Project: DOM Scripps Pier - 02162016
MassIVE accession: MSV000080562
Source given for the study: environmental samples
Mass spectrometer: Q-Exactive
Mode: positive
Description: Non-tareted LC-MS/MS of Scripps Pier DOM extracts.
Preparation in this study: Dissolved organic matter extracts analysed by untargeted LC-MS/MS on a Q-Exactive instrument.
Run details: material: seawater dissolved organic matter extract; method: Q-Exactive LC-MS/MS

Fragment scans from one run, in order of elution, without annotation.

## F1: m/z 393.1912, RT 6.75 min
91.054 | 27; 93.070 | 25; 95.049 | 24; 119.086 | 31; 131.086 | 27; 161.096 | 27; 171.117 | 26; 213.127 | 29; 227.105 | 27; 241.122 | 25; 255.138 | 24; 269.119 | 26; 269.153 | 32; 283.133 | 25; 297.148 | 30; 301.145 | 31; 315.123 | 32; 315.159 | 43; 329.175 | 49; 343.155 | 26; 347.152 | 29; 347.186 | 30; 357.170 | 47; 361.125 | 34; 361.171 | 25; 375.139 | 33; 375.183 | 57; 393.195 | 100

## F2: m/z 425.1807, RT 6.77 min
95.086 | 55; 107.086 | 56; 109.065 | 58; 119.086 | 53; 123.080 | 60; 133.101 | 71; 135.080 | 70; 147.081 | 59; 157.101 | 65; 161.096 | 61; 199.112 | 61; 227.107 | 62; 241.123 | 74; 245.117 | 79; 269.118 | 61; 273.149 | 59; 283.134 | 55; 287.128 | 79; 301.143 | 77; 315.123 | 79; 315.159 | 56; 329.138 | 98; 347.150 | 91; 361.165 | 81; 375.144 | 90; 389.160 | 64; 393.155 | 69; 407.168 | 100

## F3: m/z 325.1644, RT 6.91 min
119.086 | 54; 133.101 | 43; 159.081 | 53; 173.096 | 44; 177.091 | 61; 187.112 | 57; 191.107 | 42; 201.092 | 47; 201.128 | 44; 205.086 | 59; 205.122 | 43; 219.101 | 63; 219.137 | 50; 229.122 | 58; 233.081 | 50; 233.117 | 57; 233.155 | 41; 247.097 | 57; 247.133 | 86; 261.148 | 75; 262.153 | 62; 265.105 | 51; 275.128 | 47; 289.143 | 45; 293.138 | 46; 307.154 | 83; 308.157 | 100; 325.163 | 88

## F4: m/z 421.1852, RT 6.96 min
97.065 | 43; 109.065 | 42; 135.081 | 42; 145.101 | 42; 147.081 | 44; 171.117 | 59; 183.117 | 43; 189.091 | 44; 209.133 | 57; 225.128 | 52; 241.124 | 41; 255.138 | 47; 269.118 | 55; 269.154 | 54; 283.133 | 43; 297.112 | 43; 297.148 | 49; 301.144 | 50; 311.163 | 46; 315.159 | 54; 325.143 | 45; 339.159 | 41; 343.155 | 53; 357.172 | 72; 375.179 | 50; 385.163 | 46; 389.165 | 65; 403.173 | 100

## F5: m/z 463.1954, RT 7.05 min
95.049 | 100; 95.086 | 87; 105.070 | 87; 107.086 | 48; 109.065 | 47; 119.086 | 81; 121.065 | 47; 125.096 | 47; 135.080 | 85; 137.096 | 44; 151.075 | 45; 159.117 | 50; 161.096 | 82; 165.091 | 46; 171.117 | 43; 175.076 | 46; 175.112 | 50; 189.091 | 44; 201.091 | 47; 211.112 | 82; 279.137 | 47; 283.134 | 47; 381.170 | 80; 385.164 | 45; 399.182 | 47; 431.172 | 46; 445.233 | 63; 447.347 | 91

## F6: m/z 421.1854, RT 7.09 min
95.086 | 15; 107.086 | 19; 109.065 | 17; 119.086 | 18; 133.101 | 17; 149.096 | 15; 163.076 | 16; 173.096 | 15; 187.112 | 16; 205.123 | 15; 229.122 | 16; 237.128 | 17; 241.123 | 15; 255.138 | 15; 269.154 | 16; 283.132 | 20; 311.164 | 22; 315.160 | 18; 325.143 | 18; 329.176 | 18; 343.154 | 20; 357.170 | 23; 371.149 | 17; 375.181 | 19; 385.164 | 20; 389.161 | 19; 403.173 | 23; 421.191 | 100

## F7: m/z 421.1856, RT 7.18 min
83.049 | 15; 107.086 | 19; 109.065 | 20; 121.065 | 16; 135.081 | 16; 151.075 | 17; 157.101 | 15; 159.081 | 15; 177.091 | 15; 197.133 | 16; 199.112 | 20; 201.091 | 18; 227.107 | 20; 241.122 | 17; 269.154 | 20; 283.133 | 17; 297.148 | 31; 311.126 | 19; 315.157 | 16; 325.144 | 20; 343.154 | 25; 357.170 | 26; 371.150 | 18; 375.180 | 21; 385.202 | 19; 389.163 | 24; 403.172 | 36; 421.191 | 100

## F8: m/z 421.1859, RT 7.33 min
83.049 | 19; 93.070 | 19; 107.086 | 24; 119.086 | 21; 161.096 | 16; 187.112 | 18; 211.112 | 20; 213.127 | 16; 215.107 | 21; 241.122 | 21; 255.138 | 23; 269.154 | 16; 283.132 | 17; 297.149 | 27; 311.126 | 16; 311.163 | 16; 315.158 | 21; 325.143 | 16; 343.154 | 20; 343.192 | 16; 371.147 | 17; 375.182 | 18; 385.164 | 17; 385.202 | 21; 389.160 | 18; 403.171 | 27; 403.214 | 20; 421.190 | 100

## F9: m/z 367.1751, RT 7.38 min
107.086 | 31; 123.081 | 39; 133.101 | 30; 145.101 | 32; 157.101 | 30; 161.096 | 30; 171.117 | 31; 187.112 | 35; 189.091 | 28; 201.091 | 32; 215.107 | 34; 229.086 | 30; 229.122 | 42; 233.117 | 28; 243.139 | 39; 247.133 | 34; 257.117 | 47; 271.133 | 42; 275.128 | 31; 289.143 | 40; 303.158 | 53; 303.195 | 29; 307.154 | 34; 317.138 | 40; 321.171 | 31; 335.149 | 42; 349.165 | 60; 367.179 | 100

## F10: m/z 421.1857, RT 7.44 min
81.070 | 16; 109.065 | 16; 121.065 | 16; 121.101 | 15; 123.081 | 15; 135.081 | 16; 163.076 | 17; 173.096 | 18; 177.091 | 18; 241.123 | 16; 255.138 | 19; 269.153 | 18; 297.149 | 19; 311.164 | 17; 315.158 | 18; 329.137 | 15; 329.175 | 15; 343.156 | 27; 357.170 | 18; 357.207 | 17; 361.165 | 19; 371.149 | 18; 375.182 | 18; 385.204 | 14; 389.159 | 16; 403.174 | 22; 403.215 | 16; 421.189 | 100

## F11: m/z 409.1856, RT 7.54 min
83.049 | 51; 95.049 | 62; 109.065 | 52; 119.086 | 51; 123.081 | 62; 133.101 | 55; 135.080 | 62; 149.096 | 52; 157.101 | 63; 173.096 | 61; 177.091 | 58; 185.096 | 68; 211.112 | 62; 225.128 | 58; 229.122 | 64; 239.107 | 54; 243.102 | 59; 253.123 | 58; 267.138 | 62; 271.132 | 83; 285.149 | 53; 299.127 | 63; 313.143 | 96; 317.138 | 67; 331.155 | 100; 359.149 | 84; 373.165 | 63; 391.172 | 86

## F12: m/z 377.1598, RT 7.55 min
87.044 | 18; 107.086 | 14; 109.065 | 17; 119.085 | 17; 135.080 | 15; 155.070 | 15; 157.101 | 18; 159.080 | 15; 159.117 | 14; 173.096 | 14; 183.117 | 14; 225.128 | 15; 239.143 | 14; 271.133 | 17; 271.167 | 19; 281.153 | 15; 285.148 | 14; 299.128 | 17; 299.164 | 15; 313.179 | 24; 317.140 | 18; 331.153 | 16; 331.190 | 23; 341.175 | 16; 345.170 | 20; 359.147 | 24; 359.186 | 34; 377.157 | 100

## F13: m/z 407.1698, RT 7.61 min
93.070 | 14; 109.065 | 14; 119.086 | 17; 133.101 | 11; 159.081 | 13; 163.076 | 14; 173.096 | 15; 187.112 | 12; 199.112 | 11; 203.107 | 13; 213.127 | 12; 229.123 | 13; 269.118 | 18; 269.153 | 11; 283.132 | 14; 283.168 | 13; 311.164 | 20; 329.138 | 17; 329.176 | 19; 335.185 | 24; 343.190 | 18; 347.150 | 13; 357.170 | 14; 371.186 | 14; 375.141 | 25; 389.150 | 21; 389.201 | 28; 407.165 | 100

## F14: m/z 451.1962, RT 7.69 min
83.049 | 17; 93.070 | 10; 95.049 | 10; 95.086 | 17; 99.044 | 10; 107.086 | 17; 109.065 | 21; 119.085 | 16; 121.101 | 18; 123.080 | 9; 131.085 | 15; 163.076 | 17; 167.071 | 9; 173.096 | 10; 175.076 | 10; 187.075 | 9; 187.113 | 9; 189.090 | 9; 211.112 | 16; 241.123 | 16; 313.143 | 10; 341.139 | 13; 355.154 | 10; 373.165 | 20; 419.170 | 10; 433.182 | 20; 447.347 | 10; 451.202 | 100

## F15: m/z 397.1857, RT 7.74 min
99.044 | 15; 107.086 | 21; 109.065 | 18; 119.086 | 15; 123.080 | 18; 133.101 | 16; 149.096 | 15; 157.101 | 16; 161.096 | 19; 163.075 | 16; 173.096 | 19; 179.107 | 17; 185.097 | 14; 199.111 | 14; 205.086 | 17; 241.123 | 19; 255.138 | 14; 259.134 | 18; 273.112 | 16; 287.127 | 20; 301.143 | 16; 305.138 | 16; 319.155 | 22; 321.167 | 17; 337.164 | 14; 347.149 | 21; 365.160 | 21; 397.191 | 100

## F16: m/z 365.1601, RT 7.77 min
107.086 | 26; 119.085 | 22; 135.081 | 18; 145.101 | 18; 157.101 | 21; 161.096 | 17; 171.117 | 24; 173.096 | 17; 177.092 | 18; 187.112 | 18; 199.112 | 21; 213.128 | 18; 229.122 | 17; 245.118 | 24; 255.137 | 20; 259.134 | 28; 273.113 | 27; 283.169 | 22; 287.128 | 26; 287.165 | 27; 301.178 | 24; 305.139 | 20; 319.154 | 25; 329.175 | 26; 333.135 | 22; 347.149 | 18; 347.186 | 52; 365.158 | 100

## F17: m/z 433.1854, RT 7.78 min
93.070 | 5; 95.049 | 9; 107.086 | 11; 109.065 | 8; 119.085 | 5; 121.101 | 5; 131.086 | 9; 133.102 | 9; 135.081 | 11; 143.086 | 6; 145.102 | 6; 147.081 | 5; 157.102 | 5; 175.076 | 5; 185.133 | 5; 199.112 | 6; 225.127 | 9; 313.145 | 5; 327.160 | 9; 327.197 | 5; 341.175 | 5; 355.155 | 8; 369.168 | 8; 373.165 | 5; 401.156 | 9; 401.199 | 10; 415.213 | 11; 433.186 | 100

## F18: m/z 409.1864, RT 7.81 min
95.086 | 29; 105.070 | 33; 107.086 | 31; 151.076 | 27; 157.101 | 28; 161.097 | 34; 171.118 | 29; 197.133 | 29; 199.112 | 30; 243.103 | 28; 243.139 | 32; 253.123 | 28; 271.098 | 28; 271.133 | 45; 285.149 | 32; 299.128 | 39; 303.160 | 26; 313.145 | 30; 317.139 | 31; 331.153 | 49; 332.121 | 28; 345.170 | 28; 349.167 | 27; 359.149 | 28; 377.159 | 52; 391.172 | 51; 391.216 | 30; 409.190 | 100

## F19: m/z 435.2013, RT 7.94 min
95.049 | 66; 95.086 | 62; 105.070 | 40; 107.085 | 37; 109.065 | 65; 111.081 | 38; 119.086 | 38; 123.081 | 68; 133.102 | 39; 135.081 | 38; 147.080 | 61; 157.101 | 40; 161.096 | 95; 173.096 | 64; 175.076 | 64; 201.091 | 39; 203.107 | 64; 213.127 | 59; 269.117 | 39; 297.148 | 61; 311.164 | 60; 325.143 | 56; 339.159 | 74; 357.171 | 67; 385.166 | 60; 399.179 | 87; 403.176 | 89; 417.189 | 100

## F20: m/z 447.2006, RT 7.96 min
81.070 | 6; 93.070 | 7; 95.049 | 7; 95.086 | 8; 97.065 | 6; 107.086 | 14; 109.065 | 7; 119.086 | 18; 121.065 | 8; 123.081 | 13; 135.081 | 8; 139.075 | 6; 145.101 | 8; 149.024 | 8; 149.060 | 6; 161.096 | 8; 173.096 | 7; 175.112 | 13; 189.091 | 13; 215.142 | 6; 237.128 | 6; 281.153 | 6; 309.149 | 7; 323.164 | 6; 369.169 | 7; 387.179 | 7; 429.185 | 7; 447.205 | 100

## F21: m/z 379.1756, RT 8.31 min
109.065 | 17; 119.086 | 17; 123.081 | 15; 135.081 | 15; 145.101 | 17; 157.101 | 15; 161.096 | 19; 171.117 | 18; 173.096 | 17; 177.091 | 15; 199.112 | 16; 203.107 | 18; 213.128 | 16; 227.107 | 15; 241.122 | 18; 255.138 | 16; 259.133 | 19; 273.148 | 15; 283.168 | 21; 287.128 | 17; 301.144 | 17; 319.153 | 18; 319.193 | 16; 343.190 | 15; 347.149 | 24; 361.163 | 17; 361.202 | 19; 379.173 | 100

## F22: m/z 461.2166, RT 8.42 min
85.065 | 40; 95.086 | 40; 105.070 | 43; 107.086 | 100; 109.065 | 46; 119.086 | 39; 121.101 | 59; 123.080 | 55; 125.060 | 47; 133.101 | 43; 143.085 | 39; 145.065 | 44; 145.102 | 52; 149.096 | 42; 157.101 | 47; 159.081 | 44; 161.061 | 41; 161.096 | 53; 177.091 | 42; 229.122 | 37; 239.108 | 37; 269.153 | 42; 313.144 | 41; 328.249 | 57; 365.177 | 73; 383.187 | 85; 443.206 | 58; 447.349 | 37

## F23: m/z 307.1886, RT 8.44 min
105.070 | 4; 107.086 | 4; 109.065 | 5; 119.086 | 4; 131.086 | 4; 133.101 | 5; 145.101 | 6; 159.080 | 4; 159.117 | 7; 161.096 | 5; 173.096 | 5; 173.133 | 4; 187.075 | 4; 187.112 | 8; 201.128 | 6; 205.123 | 5; 215.070 | 5; 215.107 | 5; 229.123 | 6; 247.096 | 5; 247.133 | 10; 261.149 | 5; 261.184 | 4; 271.169 | 5; 275.127 | 7; 289.143 | 5; 289.179 | 11; 307.188 | 100

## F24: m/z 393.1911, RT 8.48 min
93.070 | 27; 105.070 | 26; 109.065 | 22; 119.086 | 27; 133.101 | 24; 145.101 | 22; 157.101 | 21; 173.132 | 21; 195.118 | 20; 199.112 | 21; 203.107 | 20; 213.091 | 20; 213.127 | 24; 229.123 | 21; 255.138 | 22; 269.154 | 22; 273.148 | 27; 283.170 | 21; 301.144 | 30; 315.158 | 30; 329.175 | 30; 333.170 | 26; 343.154 | 28; 347.185 | 22; 357.169 | 20; 361.164 | 34; 375.178 | 44; 393.194 | 100

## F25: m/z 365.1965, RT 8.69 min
93.070 | 25; 107.086 | 30; 109.101 | 31; 119.086 | 28; 121.101 | 29; 123.081 | 25; 159.117 | 31; 171.117 | 26; 185.097 | 27; 187.112 | 27; 199.112 | 34; 213.092 | 29; 227.107 | 32; 227.144 | 30; 241.122 | 28; 245.117 | 32; 269.153 | 35; 287.128 | 27; 287.164 | 41; 301.134 | 44; 301.180 | 38; 305.142 | 37; 305.175 | 30; 319.144 | 71; 329.175 | 33; 333.170 | 35; 347.186 | 66; 365.201 | 100

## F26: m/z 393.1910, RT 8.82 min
81.070 | 19; 95.086 | 23; 107.086 | 20; 109.101 | 21; 119.086 | 18; 133.101 | 20; 157.102 | 20; 171.117 | 12; 195.117 | 20; 199.112 | 19; 213.127 | 12; 227.107 | 12; 241.123 | 20; 255.138 | 21; 283.133 | 23; 287.163 | 18; 301.142 | 23; 315.159 | 33; 315.194 | 14; 329.142 | 14; 329.176 | 17; 333.171 | 26; 343.153 | 18; 357.209 | 18; 361.165 | 26; 375.180 | 26; 375.219 | 17; 393.189 | 100

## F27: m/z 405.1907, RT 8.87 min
81.070 | 15; 83.049 | 7; 95.049 | 6; 95.086 | 7; 105.070 | 8; 109.065 | 7; 121.101 | 7; 123.081 | 7; 131.086 | 7; 145.102 | 16; 149.097 | 11; 157.101 | 7; 159.117 | 6; 161.096 | 8; 173.096 | 8; 253.123 | 6; 271.170 | 7; 299.164 | 7; 309.184 | 7; 327.160 | 12; 327.195 | 6; 341.176 | 6; 341.213 | 7; 369.208 | 16; 373.165 | 9; 387.178 | 8; 387.220 | 13; 405.187 | 100

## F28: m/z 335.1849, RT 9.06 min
95.085 | 7; 107.086 | 7; 119.086 | 7; 133.101 | 9; 157.102 | 8; 159.117 | 9; 161.096 | 7; 173.096 | 8; 173.133 | 7; 183.117 | 7; 187.112 | 8; 197.133 | 7; 215.107 | 8; 215.144 | 7; 229.123 | 10; 243.102 | 8; 243.138 | 7; 257.154 | 12; 271.169 | 9; 275.128 | 7; 275.165 | 7; 285.148 | 6; 289.180 | 7; 303.121 | 11; 303.159 | 10; 317.175 | 16; 317.211 | 7; 335.183 | 100

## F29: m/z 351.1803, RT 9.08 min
81.070 | 25; 95.086 | 23; 109.065 | 27; 109.101 | 22; 123.081 | 27; 133.101 | 26; 137.096 | 22; 147.081 | 23; 149.096 | 23; 159.117 | 26; 161.097 | 33; 171.117 | 32; 173.096 | 25; 175.112 | 24; 213.128 | 28; 231.103 | 24; 231.138 | 25; 235.132 | 51; 241.123 | 23; 245.154 | 32; 259.134 | 23; 273.149 | 27; 273.185 | 22; 301.143 | 38; 319.155 | 37; 333.169 | 38; 333.207 | 48; 351.178 | 100

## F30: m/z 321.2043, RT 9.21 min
95.086 | 7; 109.065 | 7; 109.102 | 7; 119.086 | 8; 121.101 | 8; 133.101 | 8; 145.101 | 7; 147.117 | 8; 159.081 | 7; 159.117 | 9; 173.097 | 10; 173.133 | 7; 187.111 | 11; 201.091 | 7; 201.127 | 10; 215.107 | 7; 229.123 | 13; 243.139 | 10; 257.191 | 15; 259.206 | 9; 261.113 | 7; 261.149 | 12; 275.200 | 20; 285.185 | 9; 289.143 | 10; 303.159 | 15; 303.195 | 12; 321.204 | 100

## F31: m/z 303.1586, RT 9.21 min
93.070 | 13; 95.086 | 13; 107.086 | 14; 109.065 | 11; 119.086 | 12; 135.080 | 12; 137.060 | 18; 137.096 | 24; 157.102 | 13; 161.097 | 16; 165.055 | 12; 173.096 | 12; 175.076 | 16; 187.112 | 14; 201.128 | 15; 211.112 | 13; 213.128 | 13; 225.129 | 16; 229.123 | 14; 243.102 | 15; 243.138 | 31; 245.154 | 27; 257.155 | 19; 268.199 | 15; 271.133 | 18; 285.149 | 36; 285.185 | 28; 303.158 | 100

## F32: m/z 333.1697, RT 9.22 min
95.049 | 17; 95.086 | 21; 107.086 | 16; 109.101 | 16; 119.086 | 17; 157.102 | 16; 159.117 | 17; 163.076 | 16; 171.117 | 20; 173.133 | 15; 185.096 | 15; 185.133 | 18; 199.112 | 19; 213.128 | 22; 227.107 | 19; 227.143 | 18; 231.138 | 17; 241.123 | 16; 255.138 | 23; 255.175 | 19; 259.133 | 17; 273.148 | 29; 287.165 | 20; 287.200 | 24; 301.143 | 35; 315.159 | 32; 315.191 | 35; 333.168 | 100

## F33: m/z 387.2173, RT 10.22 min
81.070 | 21; 83.086 | 14; 95.049 | 15; 95.086 | 26; 107.086 | 25; 109.065 | 18; 109.101 | 20; 111.081 | 16; 119.086 | 21; 121.065 | 13; 121.101 | 18; 123.080 | 18; 133.101 | 17; 135.081 | 20; 145.101 | 19; 147.117 | 14; 149.096 | 14; 159.081 | 13; 159.117 | 15; 161.096 | 14; 173.096 | 15; 199.111 | 15; 309.185 | 13; 320.231 | 20; 327.197 | 14; 355.191 | 23; 369.244 | 14; 387.216 | 100

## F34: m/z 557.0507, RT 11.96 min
86.078 | 4; 91.054 | 13; 91.928 | 7; 117.071 | 5; 135.955 | 5; 165.070 | 11; 179.085 | 26; 193.101 | 10; 194.109 | 78; 196.996 | 86; 198.994 | 95; 222.105 | 7; 263.143 | 7; 265.121 | 8; 273.027 | 82; 275.025 | 100; 309.279 | 17; 365.948 | 6; 395.200 | 35; 475.127 | 10; 477.126 | 9
